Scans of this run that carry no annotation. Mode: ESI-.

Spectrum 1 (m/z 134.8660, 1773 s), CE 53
60.9269 : 8
65.0145 : 32
66.0098 : 8
76.9996 : 9
79.9592 : 8
90.1002 : 7
92.0262 : 74
101.0007 : 10
134.8665 : 100

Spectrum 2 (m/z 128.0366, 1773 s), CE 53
54.6382 : 28
56.2893 : 27
57.6877 : 42
63.4912 : 29
91.9897 : 39
93.7772 : 35
109.5920 : 36
120.9688 : 37
128.0370 : 100

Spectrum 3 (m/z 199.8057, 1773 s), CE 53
55.0678 : 43
61.9884 : 100
69.9794 : 53
80.0668 : 55
85.9086 : 47
91.9889 : 70
164.8377 : 94

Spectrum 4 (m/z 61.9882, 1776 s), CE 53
61.9883 : 100

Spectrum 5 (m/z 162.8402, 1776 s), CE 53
61.9884 : 74
64.0635 : 2
91.9915 : 4
118.9944 : 3
162.8406 : 100

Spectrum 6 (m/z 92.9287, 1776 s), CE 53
64.0067 : 34
64.9775 : 18
65.0145 : 100
65.9987 : 32
92.9288 : 86

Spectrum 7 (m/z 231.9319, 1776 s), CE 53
56.9687 : 3
61.9883 : 100
70.9268 : 4
99.9268 : 20
115.9219 : 4
167.1379 : 3
179.2067 : 4

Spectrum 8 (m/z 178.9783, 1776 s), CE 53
84.9914 : 100
89.0675 : 11
91.9902 : 23
160.0150 : 13
168.9311 : 12

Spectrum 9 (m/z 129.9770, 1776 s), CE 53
61.9155 : 5
61.9883 : 100
82.9437 : 6
91.9917 : 10
113.9259 : 5

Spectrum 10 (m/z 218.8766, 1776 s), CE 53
61.9883 : 100
68.9958 : 47
91.9915 : 12
100.0281 : 7
105.0016 : 6
154.9488 : 25
161.1771 : 7

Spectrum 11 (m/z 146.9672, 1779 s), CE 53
61.9883 : 100

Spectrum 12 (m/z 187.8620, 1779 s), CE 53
61.9884 : 100
91.9896 : 1
141.8694 : 62
159.8799 : 44
187.8618 : 8

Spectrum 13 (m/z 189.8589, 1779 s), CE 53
50.0762 : 1
61.9884 : 100
143.8664 : 62
161.8770 : 36
189.8593 : 7

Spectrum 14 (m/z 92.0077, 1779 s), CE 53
51.7753 : 72
73.1628 : 89
78.1525 : 74
78.4007 : 74
85.1362 : 86
88.6477 : 100
90.4878 : 93

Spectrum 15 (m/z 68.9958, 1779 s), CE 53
56.5004 : 100
59.4518 : 79
60.0440 : 80
60.4842 : 80
63.9932 : 79

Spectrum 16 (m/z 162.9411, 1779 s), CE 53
61.9884 : 100
79.9087 : 2
91.9900 : 5
118.9937 : 4

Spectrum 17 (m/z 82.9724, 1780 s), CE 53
51.6311 : 100
55.6884 : 90
72.8375 : 94

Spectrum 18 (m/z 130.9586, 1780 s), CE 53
50.4204 : 50
53.3844 : 46
73.3915 : 59
86.9410 : 100
91.7196 : 62
93.4361 : 52
129.3089 : 54

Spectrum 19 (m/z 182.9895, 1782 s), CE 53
68.9958 : 100
112.9871 : 28

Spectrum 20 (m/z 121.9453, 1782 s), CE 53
61.9883 : 100
64.7082 : 2
91.9893 : 4
118.1046 : 2

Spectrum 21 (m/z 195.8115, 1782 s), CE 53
61.9883 : 30
88.8780 : 11
91.9913 : 12
160.8435 : 100
183.1481 : 13
195.8118 : 17

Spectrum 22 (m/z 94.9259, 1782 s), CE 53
57.0708 : 22
59.0640 : 21
68.0588 : 23
75.1035 : 26
81.8865 : 23
91.9893 : 41
94.9261 : 100

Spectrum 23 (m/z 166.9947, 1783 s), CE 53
68.9957 : 100
91.9912 : 13
122.9165 : 11
123.0043 : 12

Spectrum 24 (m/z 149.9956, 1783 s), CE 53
57.9923 : 55
92.9292 : 96
108.0219 : 100
116.1128 : 68

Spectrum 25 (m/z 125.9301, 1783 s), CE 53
65.9985 : 35
90.9747 : 26
91.9900 : 55
125.9301 : 100

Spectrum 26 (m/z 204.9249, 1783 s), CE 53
61.9171 : 5
61.9883 : 100
76.0825 : 6
202.8347 : 6

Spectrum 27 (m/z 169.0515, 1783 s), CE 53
56.4422 : 49
73.8339 : 61
79.9578 : 62
91.9915 : 100
119.4003 : 59
169.0514 : 68

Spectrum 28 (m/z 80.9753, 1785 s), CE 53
56.6193 : 89
64.8509 : 100
73.4789 : 89
74.5815 : 93
76.2567 : 100

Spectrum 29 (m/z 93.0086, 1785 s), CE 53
56.8991 : 14
64.0067 : 27
65.0146 : 90
65.9985 : 28
93.0101 : 100

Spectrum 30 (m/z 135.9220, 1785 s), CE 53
59.9019 : 6
59.9752 : 5
61.9065 : 6
61.9883 : 100
70.9114 : 5

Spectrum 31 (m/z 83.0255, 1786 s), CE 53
57.7223 : 7
83.0256 : 100

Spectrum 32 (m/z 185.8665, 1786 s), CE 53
61.9885 : 100
63.0596 : 16
134.0749 : 18
139.8741 : 57
157.8849 : 30

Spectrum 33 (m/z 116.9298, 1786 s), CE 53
73.0299 : 17
91.9892 : 6
99.9269 : 100
116.9300 : 53

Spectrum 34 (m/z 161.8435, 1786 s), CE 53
53.0180 : 50
58.0139 : 52
61.9885 : 61
91.9895 : 54
97.0989 : 55
99.9265 : 53
114.8419 : 57
115.9225 : 80
118.8844 : 54
123.8841 : 56
128.9954 : 55
143.8675 : 100
149.1534 : 57
153.9127 : 54

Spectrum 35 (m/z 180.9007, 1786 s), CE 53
53.5633 : 25
58.6676 : 34
74.7501 : 24
90.4028 : 25
91.9895 : 49
92.0261 : 39
92.9210 : 100
144.8000 : 32

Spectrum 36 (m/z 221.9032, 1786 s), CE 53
52.0416 : 34
65.0104 : 34
71.0283 : 36
91.9913 : 100
99.9267 : 69

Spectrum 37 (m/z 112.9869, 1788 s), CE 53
68.9959 : 100
112.9871 : 4

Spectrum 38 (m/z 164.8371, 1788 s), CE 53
61.9883 : 24
91.9930 : 9
102.8479 : 6
130.8486 : 8
164.8374 : 100

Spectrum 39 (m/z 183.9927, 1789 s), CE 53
68.9958 : 100
69.9992 : 52
112.9870 : 10
113.9904 : 20

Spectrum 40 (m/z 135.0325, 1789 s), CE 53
65.0145 : 47
66.0097 : 22
91.9904 : 22
92.0263 : 100
106.0298 : 13
135.0329 : 76

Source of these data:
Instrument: Thermo Q Exactive Orbitrap
Preparation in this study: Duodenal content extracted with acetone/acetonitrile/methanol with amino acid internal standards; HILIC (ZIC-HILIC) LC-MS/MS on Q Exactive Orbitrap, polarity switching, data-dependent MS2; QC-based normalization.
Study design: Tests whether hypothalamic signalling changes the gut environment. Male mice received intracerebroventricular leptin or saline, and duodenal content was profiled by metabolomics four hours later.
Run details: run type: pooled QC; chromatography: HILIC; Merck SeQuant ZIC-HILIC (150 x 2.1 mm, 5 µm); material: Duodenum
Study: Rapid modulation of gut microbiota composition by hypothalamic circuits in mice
